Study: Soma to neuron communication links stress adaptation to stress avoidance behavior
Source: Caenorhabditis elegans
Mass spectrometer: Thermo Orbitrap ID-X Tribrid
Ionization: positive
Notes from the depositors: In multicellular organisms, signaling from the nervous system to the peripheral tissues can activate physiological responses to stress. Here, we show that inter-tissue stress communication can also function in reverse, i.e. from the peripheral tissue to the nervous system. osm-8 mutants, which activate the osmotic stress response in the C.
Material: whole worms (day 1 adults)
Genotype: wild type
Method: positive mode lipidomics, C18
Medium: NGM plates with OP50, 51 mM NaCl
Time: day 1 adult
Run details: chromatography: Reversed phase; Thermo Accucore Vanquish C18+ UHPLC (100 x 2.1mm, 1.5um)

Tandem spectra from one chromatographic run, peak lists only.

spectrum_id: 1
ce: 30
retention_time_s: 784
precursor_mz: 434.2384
m_z: [128.0704,110.6036,101.2462,65.2467,51.5022,83.4576,226.9866]
height: [100,96,96,93,93,88,85]

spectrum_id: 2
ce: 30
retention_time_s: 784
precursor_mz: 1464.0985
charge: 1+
m_z: [184.0731,761.5909,760.5872,185.0770]
height: [100,7,6,5]

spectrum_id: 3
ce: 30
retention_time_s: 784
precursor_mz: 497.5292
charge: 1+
m_z: [69.3394,73.6776,433.3299,207.7873,148.5209]
height: [100,96,96,96,88]

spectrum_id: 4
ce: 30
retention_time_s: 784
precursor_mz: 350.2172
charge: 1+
m_z: [212.4512,183.0331,70.2741,91.6625]
height: [100,84,81,78]

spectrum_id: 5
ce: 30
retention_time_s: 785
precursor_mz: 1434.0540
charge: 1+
m_z: [589.5188,563.5029,564.5054,590.5250,265.2526,273.8992,686.7151]
height: [100,86,12,10,6,4,4]

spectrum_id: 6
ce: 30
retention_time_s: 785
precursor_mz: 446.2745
m_z: [393.0776,184.9356,246.1874,184.9151]
height: [100,98,92,90]

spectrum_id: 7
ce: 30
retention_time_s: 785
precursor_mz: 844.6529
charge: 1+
m_z: [184.0731,786.5974,661.5204,146.9815,94.0680,766.7974]
height: [100,8,7,3,3,3]

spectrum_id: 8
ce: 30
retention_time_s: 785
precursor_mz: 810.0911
m_z: [184.0731,146.9816,626.5215,86.0962,750.5109,604.5359,627.5261]
height: [100,26,12,10,7,6,2]

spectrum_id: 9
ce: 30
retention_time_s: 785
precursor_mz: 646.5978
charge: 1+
m_z: [216.0428,133.5225,104.8754,168.3221]
height: [100,94,92,85]

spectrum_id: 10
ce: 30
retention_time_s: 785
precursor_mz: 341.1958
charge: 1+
m_z: [63.9907,110.4320,143.5844,329.4653,91.9465]
height: [100,85,85,84,83]

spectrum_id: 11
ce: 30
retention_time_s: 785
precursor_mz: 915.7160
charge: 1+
m_z: [184.0733,798.6049,502.3238,300.0114,505.2503,114.0825,180.9444]
height: [100,8,6,5,5,5,4]

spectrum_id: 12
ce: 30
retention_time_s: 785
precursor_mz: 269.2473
m_z: [265.2475,110.3611,176.3948,241.5344,61.7678,236.0286,51.3013,95.9857]
height: [100,80,78,76,73,72,72,63]

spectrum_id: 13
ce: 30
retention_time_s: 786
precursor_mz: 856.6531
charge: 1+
m_z: [184.0731,798.6025]
height: [100,7]

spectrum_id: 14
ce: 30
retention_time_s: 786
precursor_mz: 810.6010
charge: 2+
m_z: [184.0730,810.5917,627.5245,751.5215,626.5233,605.5463]
height: [100,12,6,5,3,2]

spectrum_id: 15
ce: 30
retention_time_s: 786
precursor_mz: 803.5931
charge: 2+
m_z: [184.0731,186.0783,185.0768,625.5211,637.5085,355.2173,763.7484,829.4605,336.2008,205.6617,330.8402]
height: [100,16,12,12,8,7,7,7,6,6,6]

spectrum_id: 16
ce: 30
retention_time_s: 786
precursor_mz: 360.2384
m_z: [68.5835,58.1745,69.1362,68.1699,190.4734]
height: [100,95,82,76,75]

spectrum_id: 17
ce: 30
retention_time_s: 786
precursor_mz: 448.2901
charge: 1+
m_z: [170.9276,190.8217,274.2485,315.3357,144.1333]
height: [100,99,92,91,85]

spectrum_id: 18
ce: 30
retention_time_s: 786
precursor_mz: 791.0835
m_z: [184.0732,185.0768,186.0775,187.0807,86.0964,138.0268,146.9815,188.0820,190.9853]
height: [100,36,33,6,5,3,3,3,3]

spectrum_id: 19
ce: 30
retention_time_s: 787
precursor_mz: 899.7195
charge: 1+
m_z: [184.0740,644.8337,198.1177,666.4316,320.1270]
height: [100,91,87,85,82]

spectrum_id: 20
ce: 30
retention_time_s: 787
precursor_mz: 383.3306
m_z: [383.3294,247.2436,110.2028,60.2017,102.0331,182.2927]
height: [100,35,32,31,30,27]

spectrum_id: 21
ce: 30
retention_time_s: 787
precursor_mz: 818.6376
m_z: [184.0732,760.5891,502.1434,758.8131,139.9668,203.9622,342.3273]
height: [100,5,3,3,3,3,2]

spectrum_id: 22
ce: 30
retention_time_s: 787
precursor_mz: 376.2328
m_z: [183.6736,329.0186,61.7578,233.9952,106.3920,72.6247,118.1693,121.3303]
height: [100,99,97,92,89,88,87,86]

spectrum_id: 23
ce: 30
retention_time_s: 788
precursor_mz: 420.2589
m_z: [279.0660,70.9653,97.8703,382.1607]
height: [100,96,95,83]

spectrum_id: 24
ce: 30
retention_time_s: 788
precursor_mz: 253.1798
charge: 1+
m_z: [137.5737,207.3534,108.3744,89.1053,145.6518,96.0884,140.9955,207.5465,71.4215]
height: [100,98,93,92,90,88,84,83,81]

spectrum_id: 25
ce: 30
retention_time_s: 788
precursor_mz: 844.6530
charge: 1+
m_z: [184.0731,185.0763,146.9823,663.5364,445.4286,445.0268,231.1482,208.0356]
height: [100,26,16,11,9,9,8,7]

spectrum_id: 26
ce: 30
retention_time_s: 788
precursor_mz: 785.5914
m_z: [184.0733,86.0963]
height: [100,3]

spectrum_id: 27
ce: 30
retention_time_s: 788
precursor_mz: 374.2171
m_z: [82.0065,223.9274,91.0483,85.0626]
height: [100,96,84,83]

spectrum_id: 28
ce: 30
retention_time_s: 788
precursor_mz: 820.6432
m_z: [146.9815,637.5163,761.5071,615.5339,86.0963,184.0732,638.5193,605.5508,762.5143,616.5386,465.2386,97.1007,95.0855,123.1161]
height: [100,86,36,30,26,23,12,7,5,5,5,4,3,3]

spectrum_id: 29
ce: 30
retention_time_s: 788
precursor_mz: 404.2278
m_z: [211.4339,123.4973]
height: [100,86]

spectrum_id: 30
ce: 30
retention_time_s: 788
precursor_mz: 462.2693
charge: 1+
m_z: [106.0173,75.6964,92.1582,65.9598,85.3590]
height: [100,96,93,87,82]

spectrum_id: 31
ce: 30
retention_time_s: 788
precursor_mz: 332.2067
m_z: [160.6857,111.6996]
height: [100,89]

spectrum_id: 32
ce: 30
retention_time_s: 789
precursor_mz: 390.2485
m_z: [149.0237,95.0239,75.9155,364.2343,211.0444]
height: [100,19,17,16,16]

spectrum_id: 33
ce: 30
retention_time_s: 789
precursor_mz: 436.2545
m_z: [355.0449,277.7444,63.9588,237.1906]
height: [100,100,92,83]

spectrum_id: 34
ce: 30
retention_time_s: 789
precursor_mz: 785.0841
m_z: [184.0732,146.9818,86.0962,615.5367]
height: [100,6,5,2]

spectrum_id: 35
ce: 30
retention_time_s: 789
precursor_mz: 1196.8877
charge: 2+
m_z: [184.0731,808.5920,2264.4563,625.5170,346.8518,290.9773,680.5710]
height: [100,21,19,19,16,14,14]

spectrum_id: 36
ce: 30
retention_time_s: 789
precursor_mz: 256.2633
m_z: [256.2620,96.0077,86.9105,225.0260,196.9488,118.8657]
height: [100,25,25,23,21,21]

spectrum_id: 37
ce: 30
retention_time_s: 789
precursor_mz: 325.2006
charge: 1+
m_z: [58.9158,94.4268,171.5607,195.2778,223.7702,161.9108]
height: [100,99,97,96,93,85]

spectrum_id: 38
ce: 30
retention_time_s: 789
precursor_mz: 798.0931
m_z: [184.0733,86.0963]
height: [100,3]

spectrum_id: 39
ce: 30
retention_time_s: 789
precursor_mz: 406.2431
m_z: [63.8460,138.9839,54.2374,86.9742,58.6217,72.1295,65.3371,156.5925]
height: [100,88,84,81,78,78,78,75]

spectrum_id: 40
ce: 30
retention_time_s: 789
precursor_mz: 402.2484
m_z: [295.5959,370.1107,91.2761,50.8439]
height: [100,95,92,88]

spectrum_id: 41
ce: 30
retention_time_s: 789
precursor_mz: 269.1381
m_z: [131.6751,62.4706,117.2823,68.2536,217.3496,113.1795,97.0648,215.1202]
height: [100,93,93,92,90,89,88,87]

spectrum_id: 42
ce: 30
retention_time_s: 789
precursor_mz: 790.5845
m_z: [184.0731,185.0765,186.0775,187.0809,86.0959]
height: [100,38,32,5,5]

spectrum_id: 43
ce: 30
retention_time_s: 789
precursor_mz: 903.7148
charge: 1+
m_z: [184.0730,504.3445,786.6205,301.0130,742.8886,551.5307,287.6817]
height: [100,9,7,4,3,3,3]

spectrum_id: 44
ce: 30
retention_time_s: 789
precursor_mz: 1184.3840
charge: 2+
m_z: [184.0739,2342.5837,250.6232,177.2411,272.3648,700.8325,167.9038]
height: [100,60,56,51,49,49,44]

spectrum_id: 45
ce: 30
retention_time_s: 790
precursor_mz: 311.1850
m_z: [100.2211,61.8743,167.5444,79.5130,150.7752,200.3691]
height: [100,94,92,91,88,85]

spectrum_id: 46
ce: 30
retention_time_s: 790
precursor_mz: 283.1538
m_z: [274.3382,56.3664,240.7661,56.7948,108.5017,279.9778]
height: [100,85,84,84,78,75]

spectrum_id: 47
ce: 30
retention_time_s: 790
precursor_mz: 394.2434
m_z: [347.0533,195.1243,310.1086,67.0170]
height: [100,97,83,83]

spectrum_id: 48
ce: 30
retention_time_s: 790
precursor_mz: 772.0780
m_z: [184.0731,86.0964]
height: [100,3]

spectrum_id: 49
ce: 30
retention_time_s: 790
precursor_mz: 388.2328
m_z: [154.7636,148.6249,69.3192,378.2341]
height: [100,87,86,77]

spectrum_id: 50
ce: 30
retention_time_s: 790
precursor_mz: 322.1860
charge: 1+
m_z: [114.8355,148.1211,78.0739,237.4238,191.8658]
height: [100,94,90,85,79]

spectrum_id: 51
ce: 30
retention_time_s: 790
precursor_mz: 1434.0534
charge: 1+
m_z: [589.5199,563.5051,590.5222,564.5062,170.2203,550.1751,393.6805]
height: [100,82,60,45,20,19,18]
